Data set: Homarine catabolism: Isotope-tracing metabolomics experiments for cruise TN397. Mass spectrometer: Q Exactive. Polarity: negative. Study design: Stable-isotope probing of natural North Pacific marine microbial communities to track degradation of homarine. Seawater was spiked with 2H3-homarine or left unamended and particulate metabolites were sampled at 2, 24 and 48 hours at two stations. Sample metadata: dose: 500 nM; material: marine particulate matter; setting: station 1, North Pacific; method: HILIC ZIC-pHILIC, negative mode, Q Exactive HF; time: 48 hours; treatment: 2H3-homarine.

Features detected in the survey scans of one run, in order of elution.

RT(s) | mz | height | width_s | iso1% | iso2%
5 | 117.0180 | 3.3e5 | 15 | - | -
5 | 62.9842 | 9.5e4 | 15 | - | -
6 | 101.0345 | 4.4e5 | 3 | - | -
6 | 87.0188 | 4.3e5 | 4 | - | -
6 | 67.0289 | 4.2e5 | 4 | - | -
6 | 133.0509 | 4.2e5 | 8 | - | -
6 | 146.0351 | 4.2e5 | 3 | - | -
6 | 99.0552 | 4.1e5 | 5 | - | -
6 | 112.0393 | 4.0e5 | 6 | - | -
6 | 112.9982 | 3.9e5 | 5 | - | -
6 | 96.0556 | 3.9e5 | 6 | - | -
6 | 98.0348 | 3.9e5 | 5 | - | -
6 | 133.0397 | 3.6e5 | 3 | - | -
6 | 129.0296 | 3.6e5 | 3 | - | -
6 | 160.0508 | 3.5e5 | 3 | - | -
6 | 187.0620 | 3.5e5 | 7 | - | -
6 | 89.0133 | 3.5e5 | 4 | - | -
6 | 162.0665 | 3.4e5 | 4 | - | -
6 | 128.0343 | 3.3e5 | 5 | - | -
6 | 116.0244 | 3.3e5 | 3 | - | -
6 | 88.0029 | 3.2e5 | 4 | - | -
6 | 88.9869 | 3.1e5 | 4 | - | -
6 | 115.0138 | 3.1e5 | 4 | - | -
6 | 154.0614 | 2.8e5 | 7 | - | -
6 | 137.0458 | 2.7e5 | 3 | - | -
6 | 173.0462 | 2.7e5 | 3 | - | -
6 | 179.0568 | 2.7e5 | 3 | - | -
6 | 102.0185 | 2.7e5 | 6 | - | -
6 | 151.0504 | 2.6e5 | 3 | - | -
6 | 112.0029 | 2.5e5 | 4 | - | -
6 | 189.0776 | 2.4e5 | 4 | - | -
6 | 191.0570 | 2.2e5 | 3 | - | -
6 | 135.0554 | 2.1e5 | 4 | - | -
6 | 115.0026 | 2.1e5 | 7 | - | -
6 | 132.0194 | 2.1e5 | 6 | - | -
6 | 104.0243 | 2.1e5 | 4 | - | -
6 | 165.0409 | 2.0e5 | 3 | - | -
6 | 151.0617 | 1.7e5 | 4 | - | -
6 | 94.0399 | 1.7e5 | 4 | - | -
6 | 79.0290 | 1.6e5 | 4 | - | -
6 | 158.0352 | 1.3e5 | 3 | - | -
6 | 198.0226 | 1.2e5 | 5 | - | -
6 | 174.0666 | 1.2e5 | 6 | - | -
6 | 227.0573 | 1.1e5 | 8 | - | -
6 | 201.0778 | 1.1e5 | 4 | - | -
6 | 103.0389 | 1.1e5 | 5 | - | -
6 | 147.0555 | 1.1e5 | 4 | - | -
6 | 188.0572 | 1.1e5 | 3 | - | -
6 | 84.0443 | 9.8e4 | 9 | - | -
6 | 100.9981 | 8.4e4 | 4 | - | -
6 | 141.0660 | 7.8e4 | 6 | - | -
6 | 128.0093 | 7.7e4 | 5 | - | -
6 | 176.0823 | 6.2e4 | 5 | - | -
7 | 126.0298 | 4.2e5 | 5 | - | -
7 | 138.0663 | 3.1e5 | 5 | - | -
7 | 135.0302 | 3.0e5 | 4 | - | -
7 | 116.0343 | 3.0e5 | 4 | - | -
7 | 127.0139 | 2.6e5 | 6 | - | -
7 | 112.0142 | 1.4e5 | 5 | - | -
7 | 112.0505 | 1.3e5 | 5 | - | -
7 | 216.0889 | 1.1e5 | 8 | - | -
7 | 160.0621 | 1.0e5 | 14 | - | -
7 | 129.0183 | 7.8e4 | 6 | - | -
7 | 157.0113 | 6.9e4 | 55 | - | -
7 | 117.0447 | 4.5e4 | 15 | - | -
9 | 124.0870 | 4.3e5 | 11 | - | -
9 | 98.9657 | 2.7e5 | 27 | - | -
9 | 61.0038 | 6.1e4 | 7 | - | -
9 | 187.0731 | 4.8e4 | 11 | - | -
9 | 63.9913 | 1.4e5 | 11 | - | -
9 | 311.1690 | 3.9e4 | 13 | - | -
10 | 101.9822 | 3.8e4 | 6 | - | -
11 | 93.0002 | 4.9e4 | 9 | - | -
11 | 131.0433 | 3.7e4 | 8 | - | -
12 | 61.0175 | 4.2e5 | 6 | - | -
12 | 61.9981 | 1.3e5 | 12 | - | -
12 | 114.9352 | 9.2e4 | 18 | - | -
12 | 273.0765 | 8.5e4 | 18 | - | -
15 | 61.0269 | 1.0e5 | 13 | - | -
16 | 143.0352 | 3.9e4 | 5 | - | -
17 | 76.9688 | 1.7e5 | 31 | - | -
17 | 61.9979 | 9.1e4 | 7 | - | -
17 | 146.0463 | 5.7e4 | 26 | - | -
17 | 112.0029 | 4.2e4 | 8 | - | -
17 | 116.9333 | 4.1e4 | 6 | - | -
17 | 228.0887 | 3.7e4 | 7 | - | -
18 | 119.0603 | 1.1e5 | 7 | - | -
18 | 96.0443 | 5.7e4 | 16 | - | -
18 | 134.0544 | 4.7e4 | 17 | - | -
20 | 146.0544 | 4.6e4 | 21 | - | -
20 | 154.0614 | 4.2e4 | 7 | - | -
20 | 107.0491 | 3.6e4 | 8 | - | -
21 | 212.2355 | 3.9e4 | 14 | - | -
22 | 61.0271 | 1.1e5 | 13 | - | -
22 | 214.0805 | 9.5e4 | 10 | - | -
22 | 227.0411 | 3.8e4 | 5 | - | -
22 | 222.9697 | 3.7e4 | 25 | - | -
22 | 248.9009 | 3.7e4 | 10 | - | -
23 | 61.0361 | 9.9e4 | 19 | - | -
23 | 183.0670 | 7.2e4 | 24 | - | -
23 | 204.0885 | 6.5e4 | 9 | - | -
23 | 176.0572 | 5.1e4 | 25 | - | -
23 | 196.0624 | 4.4e4 | 11 | - | -
23 | 129.0296 | 3.8e4 | 24 | - | -
24 | 225.0890 | 9.9e4 | 19 | - | -
24 | 213.0888 | 8.2e4 | 8 | - | -
24 | 147.0302 | 6.3e4 | 8 | - | -
25 | 473.2827 | 4.2e4 | 11 | - | -
27 | 161.0825 | 1.2e5 | 25 | - | -
27 | 125.0710 | 4.6e4 | 30 | - | -
31 | 273.0768 | 4.0e4 | 11 | - | -
33 | 204.0886 | 7.1e4 | 4 | - | -
33 | 117.0447 | 6.7e4 | 28 | - | -
33 | 149.0824 | 4.9e4 | 12 | - | -
33 | 126.0299 | 4.7e4 | 7 | - | -
34 | 110.0712 | 4.2e4 | 7 | - | -
35 | 80.0106 | 4.2e4 | 26 | - | -
35 | 143.0353 | 3.8e4 | 17 | - | -
36 | 116.9333 | 5.1e4 | 10 | - | -
40 | 93.0082 | 2.3e5 | 6 | - | -
40 | 158.0715 | 9.2e4 | 16 | - | -
40 | 210.0782 | 7.1e4 | 5 | - | -
40 | 199.0733 | 6.7e4 | 28 | - | -
40 | 201.0889 | 6.3e4 | 7 | - | -
40 | 214.0785 | 5.8e4 | 7 | - | -
40 | 238.1275 | 4.8e4 | 12 | - | -
40 | 176.0823 | 4.4e4 | 10 | - | -
40 | 222.9696 | 4.0e4 | 9 | - | -
43 | 214.0805 | 1.8e5 | 19 | - | -
43 | 212.1315 | 5.7e4 | 8 | - | -
43 | 283.6374 | 5.0e4 | 24 | - | -
44 | 76.0028 | 9.2e4 | 7 | - | -
44 | 96.0443 | 5.6e4 | 7 | - | -
44 | 150.0300 | 4.6e4 | 8 | - | -
44 | 213.0735 | 1.8e5 | 12 | - | -
44 | 61.0271 | 1.2e5 | 33 | - | -
44 | 221.1544 | 7.1e4 | 14 | - | -
44 | 211.9119 | 6.4e4 | 6 | - | -
44 | 99.0439 | 4.6e4 | 12 | - | -
44 | 212.0178 | 4.5e4 | 12 | - | -
44 | 283.6301 | 3.9e4 | 14 | - | -
45 | 210.0591 | 2.7e5 | 24 | - | -
45 | 215.0738 | 1.6e5 | 27 | - | -
45 | 146.0544 | 7.4e4 | 20 | - | -
45 | 93.0195 | 6.5e4 | 30 | - | -
45 | 148.1123 | 5.9e4 | 17 | - | -
45 | 191.0569 | 4.5e4 | 14 | - | -
46 | 239.1063 | 6.0e4 | 55 | - | -
48 | 336.3277 | 6.5e4 | 76 | - | -
48 | 273.0766 | 4.5e4 | 4 | - | -
49 | 124.0331 | 3.9e4 | 7 | - | -
49 | 132.0385 | 3.5e4 | 7 | - | -
50 | 75.0075 | 4.6e5 | 16 | - | -
50 | 159.0668 | 3.1e5 | 21 | - | -
50 | 172.0621 | 1.9e5 | 15 | - | -
50 | 119.0604 | 1.3e5 | 15 | - | -
50 | 190.0728 | 1.3e5 | 17 | - | -
50 | 98.0348 | 1.2e5 | 6 | - | -
50 | 119.0240 | 1.1e5 | 20 | - | -
50 | 137.0347 | 1.1e5 | 6 | - | -
50 | 183.0670 | 7.4e4 | 13 | - | -
50 | 196.0623 | 5.7e4 | 8 | - | -
50 | 211.0734 | 5.1e4 | 13 | - | -
50 | 473.2831 | 4.9e4 | 18 | - | -
51 | 147.0667 | 4.2e5 | 21 | - | -
51 | 150.0664 | 3.8e5 | 25 | - | -
51 | 171.0669 | 3.7e5 | 25 | - | -
51 | 65.9973 | 2.9e5 | 6 | - | -
51 | 146.0714 | 2.2e5 | 12 | - | -
51 | 144.0557 | 2.1e5 | 17 | - | -
51 | 177.0775 | 2.1e5 | 7 | - | -
51 | 116.0243 | 2.0e5 | 22 | - | -
51 | 134.0713 | 2.0e5 | 8 | - | -
51 | 162.0777 | 1.8e5 | 17 | - | -
51 | 84.0191 | 1.6e5 | 6 | - | -
51 | 198.0781 | 1.5e5 | 5 | - | -
51 | 104.0243 | 1.4e5 | 5 | - | -
51 | 187.0619 | 1.4e5 | 10 | - | -
51 | 161.0824 | 1.3e5 | 17 | - | -
51 | 142.0401 | 1.2e5 | 6 | - | -
51 | 94.0399 | 1.2e5 | 10 | - | -
51 | 174.0778 | 1.2e5 | 16 | - | -
51 | 200.0937 | 1.2e5 | 23 | - | -
51 | 216.0888 | 1.1e5 | 4 | - | -
51 | 160.0620 | 1.1e5 | 23 | - | -
51 | 210.0782 | 1.0e5 | 22 | - | -
51 | 80.0242 | 9.6e4 | 3 | - | -
51 | 109.0508 | 8.9e4 | 39 | - | -
51 | 119.0353 | 8.6e4 | 15 | - | -
51 | 188.0933 | 8.0e4 | 23 | - | -
51 | 187.0733 | 8.0e4 | 9 | - | -
51 | 68.0242 | 7.8e4 | 21 | - | -
51 | 143.0353 | 7.5e4 | 8 | - | -
51 | 134.0587 | 6.4e4 | 26 | - | -
51 | 201.0890 | 5.6e4 | 14 | - | -
51 | 96.0444 | 5.1e4 | 14 | - | -
51 | 85.0031 | 4.8e4 | 4 | - | -
52 | 176.0822 | 5.4e4 | 25 | - | -
53 | 114.9351 | 7.5e4 | 30 | - | -
53 | 61.0367 | 7.4e4 | 12 | - | -
